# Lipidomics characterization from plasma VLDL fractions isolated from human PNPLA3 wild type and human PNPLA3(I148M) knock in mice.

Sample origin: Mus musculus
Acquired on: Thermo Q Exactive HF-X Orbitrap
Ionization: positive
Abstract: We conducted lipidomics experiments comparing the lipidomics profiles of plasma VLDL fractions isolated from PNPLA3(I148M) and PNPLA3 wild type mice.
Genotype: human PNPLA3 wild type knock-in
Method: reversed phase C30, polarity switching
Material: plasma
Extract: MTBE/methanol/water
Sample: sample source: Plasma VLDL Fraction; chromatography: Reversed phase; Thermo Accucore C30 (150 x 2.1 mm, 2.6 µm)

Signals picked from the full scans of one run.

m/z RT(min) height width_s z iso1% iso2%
295.2492 13.46 1.5e5 35 - - -
246.2427 13.46 1.4e5 19 - - -
408.3322 13.46 1.4e5 9 - - -
506.5129 13.46 1.4e5 13 - - -
822.6011 13.47 5.0e5 13 1 44 -
716.5534 13.47 1.9e5 49 - - -
274.2014 13.47 1.5e5 49 - - -
432.2807 13.48 1.4e5 34 - - -
807.6377 13.50 4.6e5 9 1 42 -
369.2977 13.50 1.5e5 38 - - -
689.6437 13.50 1.5e5 11 - - -
209.1648 13.53 1.4e5 5 - - -
733.5493 13.55 3.7e5 8 1 45 -
710.5610 13.55 3.6e5 6 - - -
668.6185 13.55 2.6e5 17 - - -
570.5475 13.55 1.7e5 5 - - -
275.1236 13.56 2.4e5 70 - - -
212.1587 13.56 2.0e5 49 - - -
207.0854 13.56 1.5e5 31 - - -
309.2034 13.56 1.5e5 48 - - -
202.1437 13.56 1.4e5 32 - - -
306.2719 13.57 2.6e5 85 - - -
272.1548 13.57 1.8e5 63 - - -
288.9219 13.61 2.0e5 45 - - -
279.1815 13.61 1.8e5 38 - - -
497.4244 13.61 1.5e5 42 - - -
209.1008 13.62 6.0e5 37 - - -
254.1611 13.62 1.6e5 45 - - -
780.6361 13.64 3.5e5 15 1 47 -
421.3523 13.64 1.4e5 22 - - -
331.1125 13.66 2.3e5 65 - - -
226.9515 13.66 2.2e5 45 - - -
215.0791 13.66 2.1e5 69 - - -
425.2874 13.66 1.7e5 41 - - -
718.5750 13.66 1.6e5 25 - - -
711.2138 13.68 3.5e5 6 - - -
755.2410 13.68 2.8e5 8 - - -
276.1068 13.68 2.1e5 42 - - -
737.2303 13.68 1.7e5 5 - - -
713.2114 13.68 1.5e5 4 - - -
669.1793 13.70 2.0e5 5 - - -
252.1811 13.70 1.8e5 33 - - -
337.2345 13.70 1.8e5 46 - - -
393.3345 13.70 1.5e5 12 - - -
726.6116 13.70 1.4e5 9 - - -
341.2663 13.71 2.5e5 49 - - -
283.2244 13.71 2.1e5 46 - - -
337.1045 13.73 7.9e5 77 1 22 -
848.2732 13.73 5.5e5 6 1 70 61
213.0869 13.73 2.3e5 46 - - -
293.2698 13.73 1.5e5 40 - - -
541.4513 13.73 1.4e5 25 - - -
323.2190 13.73 1.4e5 21 - - -
798.5974 13.74 7.4e5 29 1 39 -
742.5755 13.74 5.8e5 12 1 52 -
536.6135 13.74 4.0e5 7 1 48 -
245.1721 13.74 1.5e5 38 - - -
790.5854 13.74 1.4e5 13 - - -
365.1359 13.75 5.3e5 49 - - -
299.1098 13.75 4.1e5 45 - - -
224.1758 13.75 2.6e5 79 - - -
212.1493 13.75 2.2e5 70 - - -
235.1551 13.75 2.0e5 49 - - -
704.5223 13.75 1.9e5 12 - - -
350.2982 13.75 1.7e5 50 - - -
262.1132 13.75 1.7e5 43 - - -
281.1722 13.75 1.6e5 47 - - -
215.1254 13.77 3.8e5 42 - - -
224.1503 13.77 1.4e5 30 - - -
246.2429 13.77 1.4e5 21 - - -
213.1097 13.78 2.7e5 46 - - -
457.2774 13.78 1.6e5 39 - - -
269.1972 13.80 1.5e5 70 - - -
308.2432 13.80 1.5e5 39 - - -
256.1907 13.81 1.4e5 22 - - -
255.1062 13.83 3.5e5 31 - - -
542.4272 13.84 1.4e5 25 - - -
538.5200 13.84 1.4e5 4 - - -
906.6078 13.86 4.7e5 7 1 43 -
730.6855 13.86 3.5e5 14 1 45 -
629.5505 13.86 1.4e5 5 - - -
658.5415 13.89 5.2e5 6 1 48 -
820.6239 13.89 3.3e5 17 1 56 -
715.6681 13.90 4.7e5 14 - - -
228.1169 13.90 1.4e5 31 - - -
535.5027 13.92 1.4e5 21 - - -
665.5820 13.93 5.7e5 17 1 45 -
801.7207 13.93 2.2e5 20 - - -
229.1659 13.93 2.0e5 78 - - -
204.1596 13.93 1.4e5 41 - - -
736.6405 13.95 7.4e5 17 1 26 -
716.6716 13.95 2.4e5 12 - - -
608.5020 13.95 2.2e5 6 - - -
586.5201 13.95 2.0e5 5 - - -
325.1982 13.95 1.9e5 404 - - -
366.1395 13.95 1.6e5 19 - - -
265.2023 13.95 1.4e5 33 - - -
248.1241 13.96 1.6e5 36 - - -
453.3982 13.96 1.5e5 21 - - -
834.5273 13.98 3.5e5 7 - - -
436.7776 13.98 2.6e5 10 - - -
244.1657 13.98 1.7e5 45 - - -
258.1562 13.98 1.5e5 16 - - -
693.6873 13.99 4.0e5 15 1 58 -
208.8964 13.99 3.8e5 11 - - -
798.7212 13.99 2.0e5 20 - - -
255.2179 13.99 1.7e5 48 - - -
313.1620 13.99 1.7e5 40 - - -
739.7037 13.99 1.5e5 8 - - -
208.6456 14.01 7.2e5 11 2 17 -
208.6519 14.01 5.4e5 10 - - -
208.9026 14.01 2.8e5 12 - - -
814.7144 14.01 2.8e5 33 - - -
269.1720 14.01 2.4e5 55 - - -
288.2532 14.01 2.3e5 24 - - -
757.6226 14.01 1.8e5 11 - - -
787.6896 14.01 1.6e5 9 - - -
765.7196 14.01 1.6e5 4 - - -
201.1598 14.01 1.5e5 35 - - -
249.1708 14.01 1.4e5 49 - - -
691.5988 14.01 1.4e5 9 - - -
709.6132 14.02 7.7e5 28 - - -
729.6622 14.02 7.6e5 32 - - -
744.6748 14.02 2.6e5 25 - - -
771.6091 14.02 2.6e5 12 - - -
329.1934 14.02 2.2e5 81 - - -
301.1620 14.02 1.7e5 80 - - -
541.4509 14.02 1.6e5 6 - - -
244.1405 14.02 1.5e5 50 - - -
304.2493 14.04 2.5e5 81 - - -
350.2664 14.04 2.1e5 78 - - -
297.2034 14.04 1.7e5 60 - - -
748.5234 14.04 1.6e5 30 - - -
700.5277 14.05 2.8e5 8 - - -
339.1389 14.05 2.4e5 37 - - -
224.8324 14.05 1.6e5 5 - - -
756.5517 14.07 6.5e5 11 - - -
759.6732 14.07 4.2e5 33 - - -
294.1549 14.07 1.9e5 54 - - -
726.5440 14.08 4.4e5 9 1 49 -
743.6780 14.08 3.1e5 28 - - -
259.1401 14.08 2.7e5 89 - - -
726.6913 14.08 1.8e5 18 - - -
283.2128 14.08 1.7e5 47 - - -
338.2174 14.08 1.5e5 48 - - -
809.0852 14.09 2.3e5 6 - - -
313.1168 14.09 1.8e5 55 - - -
757.5561 14.11 3.5e5 11 - - -
747.6641 14.11 2.7e5 12 - - -
277.1406 14.11 2.1e5 76 - - -
327.1776 14.11 2.1e5 73 - - -
409.2548 14.11 2.1e5 21 - - -
604.5508 14.11 2.0e5 7 - - -
518.5144 14.11 1.9e5 10 - - -
876.7591 14.11 1.7e5 9 - - -
717.6129 14.11 1.6e5 6 - - -
667.6622 14.11 1.5e5 14 - - -
685.5529 14.11 1.5e5 12 - - -
393.3332 14.11 1.4e5 4 - - -
283.0802 14.13 3.1e5 40 - - -
745.6936 14.13 2.5e5 14 - - -
703.5402 14.13 2.1e5 28 - - -
227.1004 14.13 1.8e5 72 - - -
257.1722 14.13 1.7e5 63 - - -
205.0749 14.13 1.6e5 10 - - -
790.6864 14.14 7.2e5 32 1 36 -
783.0692 14.14 6.5e5 7 - - -
761.6915 14.14 4.2e5 10 - - -
798.5416 14.14 3.3e5 9 1 61 -
918.5436 14.14 3.3e5 10 1 60 -
399.7699 14.14 3.1e5 8 - - -
780.5587 14.14 3.1e5 4 - - -
297.1669 14.14 2.3e5 39 - - -
469.3933 14.14 2.1e5 73 - - -
276.1066 14.14 1.8e5 4 - - -
226.1298 14.14 1.7e5 59 - - -
323.1825 14.14 1.7e5 64 - - -
497.4245 14.14 1.7e5 11 - - -
367.1706 14.14 1.7e5 11 - - -
309.1306 14.14 1.6e5 31 - - -
815.7178 14.14 1.6e5 11 - - -
850.5557 14.15 4.3e5 11 1 62 -
760.2060 14.15 3.1e5 5 - - -
804.6222 14.15 3.0e5 9 - - -
845.5414 14.15 2.1e5 9 - - -
319.2843 14.15 1.8e5 66 - - -
408.3320 14.15 1.5e5 24 - - -
601.4722 14.15 1.5e5 54 - - -
246.2428 14.15 1.4e5 13 - - -
725.6881 14.17 2.9e5 29 - - -
898.6259 14.17 2.8e5 6 - - -
457.7994 14.17 2.7e5 9 - - -
214.0499 14.17 1.5e5 54 - - -
256.0868 14.17 1.4e5 13 - - -
798.6012 14.18 6.8e5 11 1 55 -
779.5590 14.18 3.1e5 9 2 81 -
875.7561 14.18 2.8e5 16 - - -
844.5383 14.18 2.4e5 10 - - -
760.4116 14.18 2.4e5 7 - - -
637.6249 14.18 2.0e5 80 - - -
